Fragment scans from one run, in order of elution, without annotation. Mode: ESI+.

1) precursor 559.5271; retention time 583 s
high [above 25% of base peak] | 83.083,163.152,225.075,226.951,412.328,426.938,487.983,501.472,503.180,557.213,557.290,557.370,557.520,557.574

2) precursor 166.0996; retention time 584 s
high [above 25% of base peak] | 124.087,166.097
mid [5-25%] | 83.065,125.074
low [below 5%] | 84.043,85.041,109.030,123.093,124.050,126.075,127.082

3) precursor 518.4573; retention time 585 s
high [above 25% of base peak] | 270.315,298.351,515.355,516.348,518.456
mid [5-25%] | 90.977,163.075,176.975,202.068,218.911,270.271,296.319,515.395,516.862

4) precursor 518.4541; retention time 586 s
high [above 25% of base peak] | 518.456
mid [5-25%] | 83.088,270.315,277.186,298.343,515.354,516.342,516.844
low [below 5%] | 90.976,133.085,216.930,226.954,283.115,378.299

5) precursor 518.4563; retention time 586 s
high [above 25% of base peak] | 518.453
mid [5-25%] | 268.298,298.350,515.349,516.354,516.847
low [below 5%] | 90.978,158.971,216.926,270.312,299.342,352.982,514.382,516.314

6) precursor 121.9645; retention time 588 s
high [above 25% of base peak] | 121.965
mid [5-25%] | 93.070,110.429

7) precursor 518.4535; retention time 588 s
high [above 25% of base peak] | 298.348,515.393,516.350,518.458
mid [5-25%] | 99.082,117.091,158.962,216.926,219.994,270.311,301.001,454.942,515.352,516.854

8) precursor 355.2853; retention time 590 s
high [above 25% of base peak] | 87.980,147.090,162.999,174.110,175.133,217.075,257.099,263.097,269.135,286.995,313.196,341.204,353.240,353.263

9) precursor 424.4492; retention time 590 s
high [above 25% of base peak] | 424.449
mid [5-25%] | 190.973,205.005,286.983,422.184
low [below 5%] | 134.981,184.889,219.091,242.287,253.141,311.224,355.971,422.216,422.330

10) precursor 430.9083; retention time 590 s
high [above 25% of base peak] | 226.949,429.314
mid [5-25%] | 80.950,82.026,90.958,90.977,158.962,189.031,220.077,311.304,362.954,428.245,428.278,429.245

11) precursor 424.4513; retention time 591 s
high [above 25% of base peak] | 90.978,424.453
mid [5-25%] | 120.987
low [below 5%] | 81.038,118.971,137.133,151.150,180.988,181.083,193.141,224.059,226.952,278.940,288.980

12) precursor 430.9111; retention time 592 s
high [above 25% of base peak] | 90.978,226.952,429.280,429.318
mid [5-25%] | 93.008,134.035,158.962,162.983,227.820,227.968,311.294,362.921,428.254,428.295

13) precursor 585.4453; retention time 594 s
high [above 25% of base peak] | 583.397,583.894,585.448
mid [5-25%] | 158.962,216.924,263.950,375.891,494.910,547.003,582.384,582.867,583.166,583.298,583.833

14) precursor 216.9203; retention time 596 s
high [above 25% of base peak] | 80.950,90.977
mid [5-25%] | 82.917,164.101,171.048,173.111,176.121,177.105,201.076,201.114,215.253

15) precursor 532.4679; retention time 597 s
high [above 25% of base peak] | 226.952,532.470
mid [5-25%] | 158.964,233.020,362.934,529.373
low [below 5%] | 147.014,287.999,290.171,336.019,372.246,394.978,461.917,530.340

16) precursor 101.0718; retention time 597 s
high [above 25% of base peak] | 101.071
low [below 5%] | 83.088

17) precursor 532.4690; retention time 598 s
high [above 25% of base peak] | 226.951,532.471
low [below 5%] | 90.976,209.098,226.926,230.987,235.977,284.296,296.963,323.159,519.783,529.366,530.352,530.396

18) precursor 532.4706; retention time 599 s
high [above 25% of base peak] | 532.471
mid [5-25%] | 226.953,227.956
low [below 5%] | 90.977,158.963,216.919,259.006,298.171,330.990,529.273,529.495,530.233,530.341,530.459

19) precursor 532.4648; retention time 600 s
high [above 25% of base peak] | 226.951,532.471
mid [5-25%] | 81.035,90.979,158.964,191.030,212.044,337.094,337.123,362.925,396.951,530.352,530.438,530.843

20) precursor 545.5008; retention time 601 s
high [above 25% of base peak] | 298.347,545.500
mid [5-25%] | 543.399
low [below 5%] | 90.975,203.026,216.924,226.948,240.965,252.878,296.328,298.309,328.010,479.356,542.565

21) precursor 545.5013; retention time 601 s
high [above 25% of base peak] | 298.346,545.502
mid [5-25%] | 90.977
low [below 5%] | 87.982,207.229,226.942,296.326,344.842,451.325,543.390,543.422,543.471,543.522,543.569

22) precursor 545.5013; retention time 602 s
high [above 25% of base peak] | 298.343,545.500
mid [5-25%] | 296.332,543.514
low [below 5%] | 135.009,151.092,158.959,226.960,264.181,338.961,345.753,511.331,529.771,543.427

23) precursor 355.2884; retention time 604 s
high [above 25% of base peak] | 82.930,88.075,90.977,103.073,104.993,150.065,184.893,218.918,221.078,270.190,296.285,341.202,353.217,353.261

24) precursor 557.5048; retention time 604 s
high [above 25% of base peak] | 226.951,554.372,554.874,555.372,557.503
mid [5-25%] | 216.921,295.094,350.991,357.106,531.441,553.493,554.083,554.596,555.467

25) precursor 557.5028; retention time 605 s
high [above 25% of base peak] | 554.879,557.499
mid [5-25%] | 554.381,555.373
low [below 5%] | 145.092,197.003,218.910,257.247,421.909,425.035,445.001,520.383,554.626,555.874

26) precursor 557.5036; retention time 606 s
high [above 25% of base peak] | 557.501
mid [5-25%] | 226.950,554.375,554.877,555.384
low [below 5%] | 101.071,147.014,362.919,548.852,553.633,554.295,554.427,554.547,555.304

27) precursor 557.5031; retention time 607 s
high [above 25% of base peak] | 557.503
mid [5-25%] | 216.922,422.960,515.323,554.372,554.638,554.868,555.368,555.394
low [below 5%] | 226.952,286.152,553.676,553.867,555.479

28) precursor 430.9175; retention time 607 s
high [above 25% of base peak] | 226.951,429.313
mid [5-25%] | 90.974,92.977,139.075,158.964,185.982,212.140,216.916,227.956,295.937,311.288,364.189,428.301

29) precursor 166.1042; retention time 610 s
high [above 25% of base peak] | 124.086
mid [5-25%] | 125.081
low [below 5%] | 84.041,106.905,123.093,126.067,137.965,148.087

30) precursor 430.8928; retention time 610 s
high [above 25% of base peak] | 90.978,226.952,429.318
mid [5-25%] | 158.940,158.962,233.073,325.334,361.004,371.236,386.223,428.309,428.341,429.216,429.275

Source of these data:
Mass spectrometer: impact
Sample: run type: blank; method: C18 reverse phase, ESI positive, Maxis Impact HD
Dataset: Malawi Legume Study
